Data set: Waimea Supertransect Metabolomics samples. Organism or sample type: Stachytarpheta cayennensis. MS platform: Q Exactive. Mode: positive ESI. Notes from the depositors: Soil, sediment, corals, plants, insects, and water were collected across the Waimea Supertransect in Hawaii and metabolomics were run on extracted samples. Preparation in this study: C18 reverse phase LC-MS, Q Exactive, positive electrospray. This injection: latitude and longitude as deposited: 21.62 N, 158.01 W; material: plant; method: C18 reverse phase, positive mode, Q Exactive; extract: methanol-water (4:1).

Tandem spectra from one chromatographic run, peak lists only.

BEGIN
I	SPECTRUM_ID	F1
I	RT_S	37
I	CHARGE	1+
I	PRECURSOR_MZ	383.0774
peak_mz,Height
97.0286,20
101.0083,22
140.0680,27
143.0189,1000
155.0188,277
157.0343,20
161.0297,150
173.0296,201
185.0288,67
203.0387,510
203.0526,611
215.0398,47
221.0500,37
233.0510,83
235.0654,23
245.0488,41
247.0667,23
263.0249,57
263.0611,806
275.0599,69
337.0980,208
383.0786,761
END

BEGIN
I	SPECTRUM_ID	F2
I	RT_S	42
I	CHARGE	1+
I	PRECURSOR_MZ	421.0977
peak_mz,Height
142.1711,31
142.9482,65
202.9567,97
203.0529,58
208.9730,35
216.9728,50
220.9669,37
225.0352,83
233.1403,35
241.0071,44
283.0088,51
304.9899,141
317.0846,245
322.9987,75
335.0955,56
377.1060,310
385.0378,103
421.0947,1000
END

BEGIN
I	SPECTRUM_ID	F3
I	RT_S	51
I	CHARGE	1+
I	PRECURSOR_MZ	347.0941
peak_mz,Height
80.8765,16
84.9603,24
98.9758,26
124.9909,31
136.9310,64
143.0022,39
149.0264,24
154.9419,115
172.9522,144
185.0422,78
205.0015,23
224.9470,20
225.8707,19
237.9090,31
249.0479,47
266.9573,26
328.9573,53
347.0943,1000
END

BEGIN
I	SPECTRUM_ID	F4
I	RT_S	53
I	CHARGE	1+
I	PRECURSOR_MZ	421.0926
peak_mz,Height
100.0223,135
146.0270,406
155.8131,45
185.0145,46
213.0705,62
259.0755,187
317.0858,200
321.8773,47
377.1061,283
395.8544,45
421.0944,1000
END

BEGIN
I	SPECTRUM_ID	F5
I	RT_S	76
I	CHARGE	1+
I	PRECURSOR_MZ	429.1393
peak_mz,Height
118.9717,43
120.9874,23
132.9872,61
146.0390,14
147.0386,80
161.0185,337
175.0343,47
191.0299,78
217.0465,115
229.1019,34
236.9992,122
237.0343,531
249.0730,49
266.0757,30
267.0849,31
349.1840,15
412.2988,14
420.8395,15
429.1365,1000
END

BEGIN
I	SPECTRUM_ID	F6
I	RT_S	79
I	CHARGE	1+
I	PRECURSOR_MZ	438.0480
peak_mz,Height
89.9403,128
90.9481,392
106.9428,179
130.9790,238
131.9505,210
148.9532,147
159.0102,266
160.0180,120
173.9972,265
176.0129,293
185.9973,183
194.0235,356
201.9916,147
203.0000,407
204.0080,174
217.9869,129
219.9698,146
220.0025,1000
227.0364,142
228.0444,197
245.9816,287
246.9897,202
247.9975,225
259.9973,350
286.0501,157
290.0442,368
319.9815,567
321.9974,342
END

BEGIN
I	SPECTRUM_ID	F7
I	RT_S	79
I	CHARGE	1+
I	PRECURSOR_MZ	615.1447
peak_mz,Height
114.9704,343
129.0223,366
132.9808,497
144.9807,33
147.0328,233
150.9913,310
159.0325,29
173.0119,33
187.0276,140
190.9861,418
191.0218,42
205.0379,144
208.9967,382
229.0747,24
231.0173,367
245.0329,37
249.0278,1000
263.0432,34
267.0384,92
271.0480,27
289.0589,66
306.9995,34
307.0332,694
325.0438,62
347.0647,140
361.0793,36
365.0753,32
423.0810,358
END

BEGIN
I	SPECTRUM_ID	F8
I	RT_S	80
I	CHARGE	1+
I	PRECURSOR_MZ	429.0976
peak_mz,Height
118.9717,57
120.9873,41
147.0392,121
161.0184,542
175.0340,84
191.0290,106
217.0470,27
229.1014,86
237.0006,36
237.0343,1000
257.0959,22
END

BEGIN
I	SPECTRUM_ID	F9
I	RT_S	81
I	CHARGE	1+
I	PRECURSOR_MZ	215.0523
peak_mz,Height
90.9478,28
128.9510,38
150.9913,41
169.0472,42
181.9896,136
187.9764,26
197.0131,54
215.0522,1000
END

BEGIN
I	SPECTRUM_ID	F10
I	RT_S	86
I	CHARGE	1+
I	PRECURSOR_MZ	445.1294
peak_mz,Height
129.8607,38
154.9627,75
181.0155,99
209.0108,41
223.0621,169
233.0418,136
252.9995,99
265.0673,76
271.0105,175
293.0307,104
307.0468,65
311.0404,215
369.0502,51
388.4531,56
445.1312,1000
END

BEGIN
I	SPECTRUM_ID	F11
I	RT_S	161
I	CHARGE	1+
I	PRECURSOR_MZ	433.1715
peak_mz,Height
84.9311,8
85.0288,11
98.9757,112
116.9859,19
157.0171,13
158.9966,150
177.0074,26
191.0314,38
199.0278,65
217.0379,12
219.0176,43
225.0801,29
237.0281,21
245.0635,15
249.0795,23
265.0680,14
267.0908,34
271.1174,11
363.0899,51
365.1056,53
369.1215,91
387.1325,76
433.1679,1000
END

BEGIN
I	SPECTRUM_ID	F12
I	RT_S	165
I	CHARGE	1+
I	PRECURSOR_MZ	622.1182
peak_mz,Height
135.0446,39
149.0596,68
159.0439,45
169.9668,34
173.9618,35
177.0545,215
185.9610,63
191.0702,256
195.0651,165
209.0807,1000
209.9613,73
215.9723,55
233.9814,54
234.9902,59
235.9761,137
263.9712,140
275.9922,364
277.0003,335
302.0099,33
304.0039,40
307.9973,380
311.9925,54
321.0074,36
322.0117,49
378.0233,57
392.0203,34
396.0346,79
410.0294,326
END

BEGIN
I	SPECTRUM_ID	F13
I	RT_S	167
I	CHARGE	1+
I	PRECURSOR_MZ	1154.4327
peak_mz,Height
149.0595,71
177.0549,248
191.0707,272
195.0656,108
209.0807,1000
END

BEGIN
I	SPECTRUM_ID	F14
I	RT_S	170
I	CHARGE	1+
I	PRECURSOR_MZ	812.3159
peak_mz,Height
149.0596,80
177.0545,282
191.0702,166
195.0651,139
209.0807,1000
END

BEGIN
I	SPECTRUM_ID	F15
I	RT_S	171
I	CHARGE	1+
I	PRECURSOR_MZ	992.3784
peak_mz,Height
149.0597,58
177.0545,221
191.0701,152
195.0650,130
209.0807,1000
END

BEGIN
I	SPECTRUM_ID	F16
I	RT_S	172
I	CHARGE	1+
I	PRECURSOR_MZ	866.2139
peak_mz,Height
149.0599,94
159.0443,54
177.0545,198
191.0702,332
195.0655,147
209.0808,1000
233.9828,50
235.9766,165
248.9847,57
253.9867,62
263.9713,294
275.9921,125
280.0034,62
289.9868,53
294.0027,138
298.0140,58
304.0016,92
307.9973,677
312.0286,74
321.0050,61
322.0130,169
334.0136,74
340.0250,89
358.0339,56
392.0202,54
410.0294,691
442.0556,64
520.0861,92
END

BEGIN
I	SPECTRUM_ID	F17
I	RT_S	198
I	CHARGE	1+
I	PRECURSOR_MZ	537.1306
peak_mz,Height
163.0747,21
177.0224,29
177.0548,37
187.0063,40
191.0705,53
205.0174,164
215.0016,60
217.0171,323
223.0273,89
233.0120,292
235.0276,1000
247.0276,361
251.0228,254
253.0381,408
258.0435,25
265.0381,791
275.0241,23
283.0501,42
288.0549,39
293.0332,313
311.0434,61
337.0761,35
381.0638,70
391.0487,42
393.0641,748
411.0750,68
423.0754,69
END

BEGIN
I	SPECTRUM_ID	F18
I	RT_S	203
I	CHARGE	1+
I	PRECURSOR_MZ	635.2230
peak_mz,Height
110.1288,19
140.0358,20
149.9399,24
167.9793,21
170.8969,21
235.0402,23
277.1209,23
285.0311,24
391.8068,24
409.1821,29
423.2346,215
425.2503,329
441.2454,242
455.1702,31
515.1887,37
617.2798,50
624.1129,25
635.2145,1000
END

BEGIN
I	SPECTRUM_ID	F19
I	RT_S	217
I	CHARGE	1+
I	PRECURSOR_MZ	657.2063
peak_mz,Height
91.9465,66
95.0861,55
133.0649,112
147.0444,74
177.0553,122
195.0651,999
197.1299,53
198.1367,61
265.1094,69
289.0557,68
387.1830,109
451.1431,1000
625.1740,377
END

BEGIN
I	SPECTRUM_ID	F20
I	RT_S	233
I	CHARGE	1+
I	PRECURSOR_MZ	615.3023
peak_mz,Height
91.9465,26
203.0531,33
314.9125,35
334.9572,35
405.2245,165
407.2426,121
421.2225,55
423.2376,112
437.2505,274
439.2302,48
583.2747,66
588.3983,30
615.3016,1000
END

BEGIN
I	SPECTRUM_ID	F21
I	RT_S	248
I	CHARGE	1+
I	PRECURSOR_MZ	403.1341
peak_mz,Height
133.0234,23
147.0393,61
161.0184,339
163.0755,79
164.0786,85
175.0343,49
181.0853,24
182.0894,26
215.1015,29
229.0809,1000
243.0963,96
287.0862,100
313.1385,24
341.1332,211
403.1323,42
END

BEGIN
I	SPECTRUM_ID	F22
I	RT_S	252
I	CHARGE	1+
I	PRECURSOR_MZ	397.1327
peak_mz,Height
119.0857,33
131.0491,63
159.0440,480
175.0389,60
189.0545,258
190.0623,144
191.0701,1000
205.0834,20
215.0524,82
223.0939,209
307.1511,70
365.1017,87
END

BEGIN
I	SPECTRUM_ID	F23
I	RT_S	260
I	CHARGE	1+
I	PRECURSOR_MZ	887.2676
peak_mz,Height
164.0817,40
197.0209,200
198.0284,134
199.0371,109
229.0469,1000
231.0632,131
282.3077,42
373.0684,119
377.0998,59
405.0933,271
423.1056,58
437.1204,811
455.1315,556
END

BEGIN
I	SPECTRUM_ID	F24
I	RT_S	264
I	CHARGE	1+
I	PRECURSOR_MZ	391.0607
peak_mz,Height
149.0233,793
163.0755,24
164.0789,20
167.0342,53
309.0063,74
327.0173,765
345.0279,1000
350.0338,58
363.0399,71
368.0441,54
END

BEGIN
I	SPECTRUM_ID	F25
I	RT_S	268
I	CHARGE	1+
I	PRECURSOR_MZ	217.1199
peak_mz,Height
80.9487,136
95.0864,104
105.0707,83
109.1017,116
121.1013,82
133.1010,62
147.1174,93
161.1331,167
163.0237,46
182.0235,127
196.8652,48
217.1205,1000
END

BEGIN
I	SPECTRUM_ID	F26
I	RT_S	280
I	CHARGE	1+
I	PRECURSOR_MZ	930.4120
peak_mz,Height
85.0290,43
95.0493,32
97.0283,28
97.0652,156
111.0756,28
137.0598,49
161.0599,30
163.0389,97
179.0722,26
189.0913,177
213.0901,65
215.0702,303
215.1066,59
217.0867,46
220.7763,35
233.1173,99
241.0865,60
259.0962,1000
259.9917,30
282.8374,28
329.1757,38
421.1501,57
483.9563,27
594.7333,36
END

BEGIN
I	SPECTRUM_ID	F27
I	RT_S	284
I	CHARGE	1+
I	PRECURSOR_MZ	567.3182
peak_mz,Height
80.0774,25
85.0292,23
163.0401,38
215.0697,26
244.1536,28
259.0982,68
277.7742,26
283.1515,237
325.0002,27
339.1804,107
410.4836,27
448.7465,26
549.2709,77
567.3168,1000
END

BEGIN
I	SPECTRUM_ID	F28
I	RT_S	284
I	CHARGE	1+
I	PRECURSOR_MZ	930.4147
peak_mz,Height
85.0290,37
95.0495,44
97.0654,138
111.0441,28
137.0593,43
161.0602,40
163.0389,107
189.0912,146
213.0915,49
215.0707,269
215.1070,66
217.0868,55
231.1011,37
233.1178,78
259.0965,1000
277.1069,25
286.8969,24
311.1639,31
329.1764,63
421.1488,46
837.1343,28
END

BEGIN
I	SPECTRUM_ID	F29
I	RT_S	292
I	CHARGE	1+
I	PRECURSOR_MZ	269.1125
peak_mz,Height
79.0548,67
81.0705,112
93.0702,130
95.0861,124
97.1017,75
107.0855,47
109.1018,54
121.1017,78
125.0960,60
131.0853,64
133.1011,110
149.1322,82
177.1277,79
251.2009,158
269.1120,1000
END

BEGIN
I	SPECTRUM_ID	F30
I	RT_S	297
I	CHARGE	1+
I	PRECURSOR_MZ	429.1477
peak_mz,Height
131.0488,35
159.0440,316
161.0598,94
165.0916,33
175.0396,74
189.0547,350
190.0627,327
191.0702,1000
193.0862,68
203.0517,30
217.0469,183
221.0808,309
249.0719,32
277.0869,29
332.9640,25
337.1075,45
347.0906,53
365.1027,202
379.1170,30
397.1292,257
414.2486,29
END

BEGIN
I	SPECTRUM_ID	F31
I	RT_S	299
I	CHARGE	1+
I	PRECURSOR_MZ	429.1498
peak_mz,Height
106.0494,25
131.0493,55
159.0442,380
161.0600,62
165.0911,35
175.0387,75
189.0544,388
190.0625,349
191.0702,986
193.0861,64
207.0659,43
217.0470,169
221.0803,370
249.0724,51
251.1233,34
251.1732,29
299.9464,30
305.0816,29
310.2886,40
315.1969,32
319.0970,43
337.1041,167
347.0901,65
365.0999,662
369.1307,309
379.1139,33
397.1262,1000
END

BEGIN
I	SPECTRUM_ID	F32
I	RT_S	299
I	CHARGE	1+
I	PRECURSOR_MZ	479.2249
peak_mz,Height
192.0226,40
199.0171,55
213.0367,58
217.8876,44
229.0314,702
231.0474,1000
245.3079,49
271.1653,68
273.1823,59
433.2197,170
479.2225,729
END

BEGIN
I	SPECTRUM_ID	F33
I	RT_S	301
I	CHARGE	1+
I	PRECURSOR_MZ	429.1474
peak_mz,Height
81.9044,28
82.9968,30
94.0865,28
131.0492,35
159.0441,390
161.0591,78
175.0386,85
189.0544,375
190.0623,359
191.0700,1000
193.0859,53
217.0467,162
221.0807,294
229.0468,31
247.8124,36
249.0727,53
250.3126,38
260.0455,35
305.0825,40
309.1085,30
310.2821,38
310.3130,30
337.1077,64
347.0904,60
365.1020,279
397.1266,331
END

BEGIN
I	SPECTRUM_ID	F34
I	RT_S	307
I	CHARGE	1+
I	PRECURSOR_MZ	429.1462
peak_mz,Height
84.9725,28
124.8473,31
131.0491,42
159.0440,351
161.0594,72
189.0548,315
190.0622,295
191.0701,1000
193.0856,68
203.1973,35
217.0469,160
221.0808,402
249.0727,111
310.2949,40
319.0936,40
335.7104,39
347.0901,43
365.1019,248
397.1273,292
END

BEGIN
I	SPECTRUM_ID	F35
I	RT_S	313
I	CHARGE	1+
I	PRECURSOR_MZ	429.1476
peak_mz,Height
159.0441,262
161.0591,76
165.0911,71
175.0392,71
189.0545,427
190.0626,458
191.0703,1000
193.0858,70
207.0643,63
217.0476,155
221.0810,466
248.8211,32
249.0723,49
277.0864,52
319.0936,64
337.1090,62
347.0921,72
365.1024,276
397.1284,249
END

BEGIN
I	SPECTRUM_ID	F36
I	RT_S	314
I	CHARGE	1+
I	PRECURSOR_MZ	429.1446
peak_mz,Height
85.0303,35
118.9861,32
128.9701,34
159.0440,346
161.0599,68
175.0390,41
189.0548,282
190.0625,343
191.0703,1000
193.0860,46
207.0656,68
217.0474,162
221.0804,288
249.0729,55
285.2861,35
337.1086,44
365.1027,207
397.1278,273
END

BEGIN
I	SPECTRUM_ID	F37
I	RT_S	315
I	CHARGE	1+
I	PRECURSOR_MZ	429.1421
peak_mz,Height
100.8991,27
159.0441,238
161.0600,48
175.0374,27
189.0541,214
190.0623,208
191.0703,691
193.0857,37
215.9402,31
217.0470,121
221.0808,237
249.0732,55
266.9618,29
267.0821,31
277.0849,26
305.0766,26
310.2795,37
343.8203,27
347.0899,50
365.1024,158
397.1276,156
405.2800,29
429.1362,1000
END

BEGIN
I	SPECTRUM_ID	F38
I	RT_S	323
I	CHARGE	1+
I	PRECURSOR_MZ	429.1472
peak_mz,Height
131.0498,39
159.0441,297
161.0593,50
165.0920,36
189.0547,253
190.0626,275
191.0701,1000
193.0866,52
217.0473,159
221.0805,299
226.0704,35
249.0738,41
310.2931,54
310.3256,43
319.0977,40
347.0907,52
365.1023,249
397.1277,299
END

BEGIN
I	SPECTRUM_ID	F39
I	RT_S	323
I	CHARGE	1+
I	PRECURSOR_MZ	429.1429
peak_mz,Height
159.0439,227
159.1551,24
161.0597,50
189.0544,215
190.0626,177
191.0700,738
217.0478,103
221.0807,155
242.9046,26
249.0713,32
317.9296,27
347.0917,63
365.1027,138
397.1283,174
429.1367,1000
END

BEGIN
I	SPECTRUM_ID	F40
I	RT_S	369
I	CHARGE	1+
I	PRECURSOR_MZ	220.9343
peak_mz,Height
81.0706,102
90.9771,1000
95.0861,75
109.1016,67
113.9280,28
118.1215,24
119.0864,29
121.0412,68
128.0490,36
130.0463,28
133.0590,51
133.1023,32
137.0962,26
142.0645,194
145.9406,25
147.1169,39
149.0724,79
151.0701,68
158.0773,30
163.1487,31
165.0914,30
175.2266,26
177.1037,48
185.0489,29
199.0648,64
203.1804,53
END

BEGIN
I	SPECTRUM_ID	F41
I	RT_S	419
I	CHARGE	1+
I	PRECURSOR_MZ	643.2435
peak_mz,Height
128.9075,27
310.3084,43
439.1457,42
441.1914,152
467.1686,75
468.1770,46
469.1862,56
469.8138,30
496.1700,129
527.2292,43
555.2248,360
583.1289,60
583.2185,1000
615.2471,40
643.2468,673
END

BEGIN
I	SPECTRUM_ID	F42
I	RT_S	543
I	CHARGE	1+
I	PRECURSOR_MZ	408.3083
peak_mz,Height
81.0191,955
88.9057,51
94.0267,387
108.0420,82
136.0739,95
150.0888,157
164.1042,149
178.1204,124
192.1363,199
206.1514,112
221.1747,165
248.1622,92
250.1776,1000
266.1726,220
337.8624,79
END

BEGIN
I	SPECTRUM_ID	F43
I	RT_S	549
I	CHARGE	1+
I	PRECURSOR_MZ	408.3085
peak_mz,Height
81.0191,826
94.0267,396
108.0432,89
136.0735,109
150.0898,149
154.0077,53
164.1052,174
178.1211,176
178.8597,58
192.1367,180
206.1151,49
206.1526,171
220.1678,65
221.1759,216
236.1615,97
250.1774,1000
266.1733,146
310.2751,64
310.3096,66
END

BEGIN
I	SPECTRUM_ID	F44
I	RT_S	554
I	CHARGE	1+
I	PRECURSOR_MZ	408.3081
peak_mz,Height
81.0191,948
91.0473,48
94.0268,509
95.0347,53
102.0783,56
108.0424,88
130.9309,53
136.0733,167
150.0888,182
164.1046,323
178.1207,160
179.1224,54
192.1365,113
206.1521,229
221.1745,291
230.1261,61
236.1628,85
248.1633,91
250.1778,1000
266.1731,257
END

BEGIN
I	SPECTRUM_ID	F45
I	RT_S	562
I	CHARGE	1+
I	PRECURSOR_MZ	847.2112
peak_mz,Height
90.9772,1000
91.9527,118
158.9642,562
216.8645,54
226.9521,288
242.1322,53
350.1385,60
352.3453,57
570.3038,67
643.2534,275
643.8827,71
END

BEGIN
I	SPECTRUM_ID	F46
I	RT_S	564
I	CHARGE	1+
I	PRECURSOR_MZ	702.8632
peak_mz,Height
90.9771,580
100.1384,39
105.8642,38
158.9639,813
226.9513,1000
226.9725,74
237.7635,42
294.9386,68
362.9267,120
463.7930,46
END

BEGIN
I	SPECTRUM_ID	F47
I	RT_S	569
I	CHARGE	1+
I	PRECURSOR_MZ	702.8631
peak_mz,Height
90.9771,587
158.9640,811
226.9513,1000
280.1239,26
292.2155,22
294.9392,30
333.2194,25
362.9255,120
404.1600,26
451.4447,24
END

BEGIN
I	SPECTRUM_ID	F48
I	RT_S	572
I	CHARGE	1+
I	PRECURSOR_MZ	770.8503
peak_mz,Height
90.9771,472
158.9639,648
189.0871,39
211.9391,32
226.9513,1000
362.9256,140
369.8596,36
430.9140,44
END

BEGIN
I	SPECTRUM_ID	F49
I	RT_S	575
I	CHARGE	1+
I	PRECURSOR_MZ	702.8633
peak_mz,Height
90.9771,457
158.9640,586
226.9514,1000
294.9380,29
362.9265,114
430.9136,27
END

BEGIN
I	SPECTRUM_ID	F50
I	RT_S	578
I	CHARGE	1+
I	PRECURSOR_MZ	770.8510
peak_mz,Height
90.9771,429
158.9639,625
226.9513,1000
294.9397,25
362.9260,125
430.9171,30
END

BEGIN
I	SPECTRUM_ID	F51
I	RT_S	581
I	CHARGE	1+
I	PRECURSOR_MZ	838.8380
peak_mz,Height
90.9771,495
91.9471,30
102.8928,20
158.9641,670
226.9514,1000
262.8180,23
294.9380,27
297.0844,20
310.1733,22
362.9258,168
430.9128,94
784.9954,23
END
